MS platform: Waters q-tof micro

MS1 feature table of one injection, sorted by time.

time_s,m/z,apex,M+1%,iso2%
260,570.463,5.2e2,-,-
260,84.960,7.3e2,-,-
260,128.144,6.1e2,-,-
260,283.180,5.6e2,-,-
260,570.497,5.0e2,-,-
261,512.415,4.7e2,-,-
261,130.159,8.1e2,-,-
262,133.084,6.3e2,-,-
262,409.269,4.7e2,-,-
262,304.300,4.6e2,-,-
262,392.293,4.7e2,-,-
262,146.980,5.4e2,-,-
262,239.150,9.0e2,-,-
263,151.101,5.5e2,-,-
263,668.602,6.4e2,-,-
263,327.200,5.0e2,-,-
263,396.421,4.9e2,-,-
263,482.401,4.6e2,-,-
264,226.182,5.3e2,-,-
264,640.581,1.1e3,-,-
264,114.092,7.4e2,-,-
264,133.085,6.4e2,-,-
264,614.484,5.1e2,-,-
264,590.597,4.7e2,-,-
265,663.452,5.1e2,-,-
265,145.019,4.6e2,-,-
265,640.590,1.2e3,-,-
265,339.354,6.6e2,-,-
265,89.060,4.8e2,-,-
265,135.087,4.5e2,-,-
265,139.123,5.3e2,-,-
266,105.956,5.8e2,-,-
266,139.128,5.5e2,-,-
266,701.417,5.7e2,-,-
266,394.324,4.5e2,-,-
266,111.093,4.7e2,-,-
267,513.372,4.7e2,-,-
267,321.319,4.6e2,-,-
267,239.154,7.2e2,-,-
267,226.950,5.6e2,-,-
268,226.954,1.0e3,-,-
268,128.144,5.6e2,-,-
268,304.299,5.5e2,-,-
268,663.473,5.4e2,-,-
268,668.614,5.3e2,-,-
268,105.954,4.5e2,-,-
268,339.344,6.3e2,-,-
268,350.253,6.1e2,-,-
269,332.330,4.6e2,-,-
269,468.393,7.4e2,-,-
269,701.401,5.8e2,-,-
269,219.176,4.6e2,-,-
269,326.378,1.1e3,-,-
269,693.629,9.0e2,-,-
270,977.773,5.8e2,-,-
270,139.127,5.2e2,-,-
270,177.110,7.1e2,-,-
271,692.620,1.3e3,54,-
271,84.961,6.1e2,-,-
271,283.177,5.8e2,-,-
271,512.414,4.8e2,-,-
271,226.957,4.6e2,-,-
272,195.124,1.1e3,-,-
272,239.147,1.1e3,-,-
272,139.122,6.0e2,-,-
272,179.035,9.9e2,-,-
272,219.179,6.5e2,-,-
272,144.983,9.4e2,-,-
272,226.951,5.7e2,-,-
272,133.067,4.8e2,-,-
273,135.084,5.1e2,-,-
273,226.181,4.8e2,-,-
273,393.301,6.2e2,-,-
273,665.449,1.1e3,-,-
274,687.436,8.5e2,-,-
274,737.543,1.2e3,-,-
274,164.012,5.4e2,-,-
274,640.596,5.0e2,-,-
274,321.315,6.2e2,-,-
274,482.405,4.8e2,-,-
275,326.377,1.0e3,-,-
275,332.331,4.8e2,-,-
275,407.330,4.6e2,-,-
275,576.497,9.1e2,-,-
275,592.472,6.6e2,-,-
275,167.152,7.6e2,-,-
276,710.508,1.2e3,-,-
276,195.120,5.9e2,-,-
276,526.438,4.8e2,-,-
276,576.504,5.4e2,-,-
276,111.092,4.9e2,-,-
276,114.092,5.0e2,-,-
276,301.141,1.2e3,-,-
276,339.345,7.8e2,-,-
276,724.509,4.9e2,-,-
276,84.960,4.8e2,-,-
276,681.474,6.9e2,-,-
277,518.458,1.2e3,-,-
277,654.603,6.3e2,-,-
277,737.523,5.2e2,-,-
277,556.441,5.0e2,-,-
277,474.398,9.3e2,-,-
277,512.410,6.5e2,-,-
277,217.104,4.9e2,-,-
277,114.094,6.1e2,-,-
278,167.154,9.0e2,-,-
278,133.068,4.7e2,-,-
278,239.149,9.6e2,-,-
278,724.514,6.7e2,-,-
278,173.078,4.9e2,-,-
278,496.418,4.8e2,-,-
278,376.311,4.8e2,-,-
278,283.175,6.8e2,-,-
278,151.096,5.4e2,-,-
278,240.232,4.6e2,-,-
278,497.398,5.1e2,-,-
278,97.078,4.9e2,-,-
279,279.092,6.3e2,-,-
279,135.083,5.0e2,-,-
279,301.142,1.2e3,-,-
279,666.456,5.4e2,-,-
279,637.471,4.9e2,-,-
279,150.027,4.7e2,-,-
280,602.559,9.5e2,-,-
280,570.458,5.7e2,-,-
280,607.393,5.0e2,-,-
280,125.987,5.7e2,-,-
281,130.166,7.7e2,-,-
281,669.618,5.7e2,-,-
282,146.980,6.0e2,-,-
282,288.921,5.9e2,-,-
282,135.083,5.9e2,-,-
282,133.086,7.6e2,-,-
282,181.039,5.2e2,-,-
282,133.067,5.1e2,-,-
282,304.305,5.0e2,-,-
282,226.951,4.5e2,-,-
283,383.323,4.9e2,-,-
283,497.392,4.8e2,-,-
283,164.142,4.8e2,-,-
283,339.343,7.1e2,-,-
283,607.392,5.6e2,-,-
283,279.095,6.6e2,-,-
284,219.175,6.7e2,-,-
284,125.990,5.0e2,-,-
284,570.460,4.8e2,-,-
284,304.299,4.7e2,-,-
284,239.143,7.9e2,-,-
284,666.456,6.9e2,-,-
285,100.112,5.5e2,-,-
285,482.400,4.8e2,-,-
285,125.108,5.7e2,-,-
285,704.403,5.3e2,-,-
285,133.068,5.2e2,-,-
286,226.949,6.9e2,-,-
286,84.959,8.6e2,-,-
286,125.985,5.2e2,-,-
286,219.178,7.1e2,-,-
287,283.172,4.8e2,-,-
287,151.096,4.7e2,-,-
287,301.139,7.3e2,-,-
287,114.090,5.7e2,-,-
287,750.511,5.3e2,-,-
287,304.296,5.3e2,-,-
287,217.106,4.7e2,-,-
288,810.593,6.6e2,-,-
288,669.622,4.5e2,-,-
288,482.399,4.6e2,-,-
288,725.510,7.0e2,-,-
288,283.178,6.1e2,-,-
288,144.985,6.7e2,-,-
288,158.966,4.5e2,-,-
288,766.405,5.7e2,-,-
288,145.019,5.4e2,-,-
289,326.375,8.6e2,37,-
289,133.086,5.8e2,-,-
289,683.486,5.7e2,-,-
289,663.682,9.6e2,-,-
289,753.420,9.1e2,-,-
289,797.560,4.9e2,-,-
289,663.725,9.6e2,-,-
289,790.581,5.6e2,-,-
289,694.506,1.2e3,34,-
289,786.601,8.8e2,-,-
289,515.416,7.9e2,-,-
289,688.443,7.5e2,-,-
289,283.174,5.8e2,-,-
289,663.866,5.5e2,-,-
289,705.417,6.6e2,-,-
289,125.989,6.0e2,-,-
290,792.603,8.3e2,-,-
290,725.526,5.8e2,-,-
290,735.532,4.7e2,-,-
290,520.503,1.2e3,-,-
290,751.532,6.3e2,-,-
290,125.986,4.9e2,-,-
290,279.089,4.7e2,-,-
290,520.526,4.7e2,-,-
291,146.983,5.5e2,-,-
292,145.019,5.3e2,-,-
292,738.537,9.5e2,-,-
292,195.123,8.7e2,-,-
292,167.154,8.0e2,-,-
292,146.978,4.7e2,-,-
293,350.247,4.8e2,-,-
293,607.388,7.0e2,-,-
293,711.513,5.5e2,-,-
293,128.147,5.5e2,-,-
293,666.484,5.2e2,-,-
293,326.378,1.3e3,-,-
293,301.140,8.4e2,-,-
293,288.920,5.4e2,-,-
293,711.533,4.6e2,-,-
294,526.434,5.9e2,-,-
294,158.964,5.2e2,-,-
294,724.512,1.0e3,-,-
294,279.093,5.7e2,-,-
294,179.036,7.7e2,-,-
294,226.951,7.2e2,-,-
294,687.468,5.2e2,-,-
294,133.067,5.0e2,-,-
294,89.059,5.1e2,-,-
294,283.179,4.7e2,-,-
295,556.449,4.8e2,-,-
295,680.482,1.2e3,-,-
295,696.652,8.5e2,-,-
295,217.107,5.6e2,-,-
295,167.156,8.8e2,-,-
295,151.096,5.5e2,-,-
295,128.954,5.0e2,-,-
296,130.159,9.3e2,-,-
296,703.447,5.4e2,-,-
296,240.229,4.9e2,-,-
296,114.093,5.6e2,-,-
296,139.123,7.1e2,-,-
296,666.471,6.0e2,-,-
297,179.032,6.4e2,-,-
297,279.093,6.2e2,-,-
297,304.303,5.7e2,-,-
297,526.432,5.1e2,-,-
297,164.013,5.4e2,-,-
297,687.431,5.1e2,-,-
297,615.461,4.8e2,-,-
298,135.085,7.0e2,-,-
298,556.447,5.1e2,-,-
298,662.591,4.7e2,63,-
298,239.148,9.7e2,-,-
298,680.476,7.3e2,-,-
298,133.086,4.7e2,-,-
298,684.198,5.0e2,-,-
298,114.091,4.6e2,-,-
299,100.113,6.7e2,-,-
299,704.422,4.9e2,-,-
299,283.176,7.1e2,-,-
300,582.593,1.3e3,38,-
300,694.618,6.6e2,-,-
300,681.499,5.3e2,-,-
300,279.094,6.8e2,-,-
300,576.491,8.1e2,54,-
300,327.381,4.7e2,-,-
300,219.177,4.7e2,-,-
300,724.522,5.1e2,-,-
300,764.667,4.5e2,-,-
300,686.210,4.5e2,-,-
302,167.157,7.6e2,-,-
302,146.979,5.4e2,-,-
302,736.576,8.4e2,-,-
302,192.889,5.9e2,-,-
302,326.379,1.2e3,-,-
302,680.471,5.4e2,-,-
302,217.106,5.0e2,-,-
303,173.083,4.8e2,-,-
303,139.125,8.0e2,-,-
303,125.986,7.8e2,-,-
303,164.014,4.8e2,-,-
304,482.399,6.1e2,-,-
304,150.026,5.3e2,-,-
304,668.607,5.8e2,-,-
304,103.956,1.0e3,-,-
304,737.546,9.6e2,-,-
304,702.444,6.6e2,-,-
304,84.958,6.0e2,-,-
304,114.094,5.3e2,-,-
304,195.122,9.8e2,-,-
304,687.443,5.2e2,-,-
304,680.480,4.6e2,65,-
305,151.098,5.3e2,-,-
305,703.415,1.1e3,34,-
305,393.301,8.4e2,-,-
305,226.950,8.0e2,-,-
305,668.621,7.2e2,55,-
305,301.152,4.7e2,-,-
305,269.969,4.5e2,-,-
305,570.455,4.9e2,-,-
305,327.206,5.4e2,-,-
305,589.563,5.8e2,-,-
306,326.379,1.2e3,-,-
306,321.312,4.6e2,-,-
306,339.341,6.5e2,-,-
306,84.960,6.4e2,-,-
306,644.510,4.7e2,-,-
306,279.093,6.0e2,-,-
306,158.966,5.0e2,-,-
307,556.441,5.7e2,-,-
307,151.097,5.4e2,-,-
307,1134.036,9.4e2,-,-
307,350.252,6.5e2,-,-
307,1112.080,5.6e2,-,-
307,636.474,5.0e2,-,-
307,1145.012,6.8e2,-,-
307,668.606,6.0e2,35,-
307,482.403,6.0e2,-,-
307,504.513,5.1e2,-,-
308,684.203,8.3e2,-,-
308,685.204,6.9e2,-,-
308,1112.053,6.8e2,-,-
308,236.169,5.4e2,-,-
308,1152.026,5.2e2,-,-
308,1130.086,1.1e3,-,-
308,1134.072,7.9e2,-,-
308,614.479,5.8e2,-,-
308,618.572,8.0e2,-,-
308,135.084,6.3e2,-,-
308,133.068,5.9e2,-,-
308,504.522,6.9e2,-,-
308,1134.021,6.7e2,-,-
308,618.563,4.6e2,-,-
308,579.547,4.6e2,-,-
308,665.451,1.1e3,-,-
308,636.495,6.2e2,-,-
308,114.095,5.4e2,-,-
309,219.177,5.3e2,-,-
309,468.385,5.3e2,-,-
309,146.980,5.1e2,-,-
309,551.627,8.3e2,-,-
309,195.121,7.9e2,-,-
310,710.526,8.3e2,-,-
310,723.522,8.2e2,-,-
310,327.200,4.8e2,-,-
310,283.172,4.7e2,-,-
310,588.533,1.1e3,-,-
310,339.346,7.9e2,-,-
310,668.623,7.2e2,-,-
310,604.509,9.0e2,39,-
310,703.422,5.5e2,-,-
310,659.471,4.5e2,-,-
310,644.602,6.2e2,-,-
310,737.532,5.0e2,-,-
310,604.496,6.4e2,-,-
310,327.205,5.4e2,-,-
310,158.963,5.3e2,-,-
310,703.405,5.3e2,-,-
311,723.504,7.8e2,-,-
311,130.169,5.2e2,-,-
311,680.474,5.0e2,-,-
312,177.108,5.0e2,-,-
312,179.037,7.7e2,-,-
312,125.986,7.0e2,-,-
312,84.962,6.1e2,-,-
312,103.131,5.2e2,-,-
312,111.090,5.1e2,-,-
312,217.106,4.9e2,-,-
313,186.220,1.1e3,-,-
313,706.529,5.0e2,-,-
313,219.180,4.6e2,-,-
313,326.388,7.7e2,-,-
313,393.298,5.1e2,-,-
313,704.405,4.7e2,-,-
313,350.255,4.5e2,-,-
313,592.487,1.0e3,-,-
313,710.519,9.6e2,-,-
313,611.599,6.1e2,-,-
313,665.459,1.1e3,-,-
314,219.175,7.1e2,-,-
314,139.122,4.9e2,-,-
314,579.429,5.0e2,-,-
314,707.519,6.6e2,-,-
315,723.510,9.8e2,-,-
315,133.084,7.2e2,-,-
315,145.018,6.1e2,-,-
315,146.982,4.6e2,-,-
315,570.464,4.6e2,-,-
315,288.922,4.6e2,-,-
315,128.143,5.7e2,-,-
316,226.180,4.8e2,-,-
316,144.982,1.0e3,-,-
316,703.428,5.0e2,-,-
316,164.013,6.9e2,-,-
316,288.923,5.5e2,-,-
317,570.459,4.7e2,-,-
317,179.037,6.3e2,-,-
317,103.963,6.3e2,-,-
317,151.098,5.4e2,-,-
317,125.987,9.9e2,-,-
317,665.479,5.9e2,-,-
317,139.124,7.1e2,-,-
317,624.251,4.9e2,-,-
317,219.176,4.5e2,-,-
317,703.406,7.9e2,51,-
317,631.482,4.9e2,-,-
